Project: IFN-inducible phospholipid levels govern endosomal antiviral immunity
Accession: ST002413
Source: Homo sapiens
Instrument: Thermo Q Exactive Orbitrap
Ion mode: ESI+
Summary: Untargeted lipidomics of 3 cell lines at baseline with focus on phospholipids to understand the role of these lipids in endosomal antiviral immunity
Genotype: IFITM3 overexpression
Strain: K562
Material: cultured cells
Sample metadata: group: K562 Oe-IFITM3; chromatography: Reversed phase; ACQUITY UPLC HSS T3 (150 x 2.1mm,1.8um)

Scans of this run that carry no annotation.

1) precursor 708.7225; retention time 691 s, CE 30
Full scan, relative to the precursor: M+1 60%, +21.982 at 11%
strong (>30%): 691.7170 690.7066 552.0617 352.8311 280.0125 225.2756 102.1277 63.9229 60.0453 57.0708

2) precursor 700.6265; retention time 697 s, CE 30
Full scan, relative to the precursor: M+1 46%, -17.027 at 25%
strong (>30%): 143.0162 89.0062 55.0188
medium (5-30%): 161.0270 144.0196 115.0216 105.0010 73.0292 71.0863
weak (<5%): 145.0118 57.0708

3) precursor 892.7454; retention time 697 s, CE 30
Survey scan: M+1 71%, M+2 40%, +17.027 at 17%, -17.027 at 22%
strong (>30%): 339.0925
medium (5-30%): 658.3196 554.3416 477.9236 341.1063 340.0944 311.0606 227.0669 151.9660 92.0757 88.1129

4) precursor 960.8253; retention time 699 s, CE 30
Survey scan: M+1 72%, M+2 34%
strong (>30%): 691.5131 646.9037 638.5943 491.3043 443.4657 426.3137 160.8383 125.8532 71.0862

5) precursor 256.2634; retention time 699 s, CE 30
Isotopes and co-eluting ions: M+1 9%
strong (>30%): 256.2627 171.9439 140.1045
medium (5-30%): 175.1327 147.8142 146.0455 133.9444 95.0863 59.0614

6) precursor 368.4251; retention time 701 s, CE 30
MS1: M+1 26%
strong (>30%): 368.4249 129.0547 102.1285 92.0790
medium (5-30%): 297.3486 197.0587 111.0442 107.0857 101.0602 92.0743 90.0859 71.0861 59.0612

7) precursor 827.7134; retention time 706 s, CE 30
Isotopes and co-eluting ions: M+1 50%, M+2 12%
strong (>30%): 827.7165 610.5159 551.4984 456.7949 253.3154 123.1168 99.0268 97.1018 95.0861 83.0861 71.0863

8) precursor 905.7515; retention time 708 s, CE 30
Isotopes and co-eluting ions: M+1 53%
strong (>30%): 905.7561 843.5232 603.5231 470.4641 278.8989 109.1018 102.1281 95.0861 93.0704 92.0769 83.0863 81.0706 69.0707 67.0549

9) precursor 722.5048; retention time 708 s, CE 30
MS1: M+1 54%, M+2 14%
strong (>30%): 211.1543 92.0751 89.0606 59.0614

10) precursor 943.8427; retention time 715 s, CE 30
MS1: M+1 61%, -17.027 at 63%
strong (>30%): 844.6043 348.3793 296.7513 169.0510 68.9598

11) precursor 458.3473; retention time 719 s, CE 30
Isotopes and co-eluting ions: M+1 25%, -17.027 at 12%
strong (>30%): 401.0326 180.8472 62.9815 59.0612

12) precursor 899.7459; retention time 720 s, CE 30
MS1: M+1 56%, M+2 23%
strong (>30%): 732.1278 332.2715 184.0742 148.1748 109.1019 92.0783
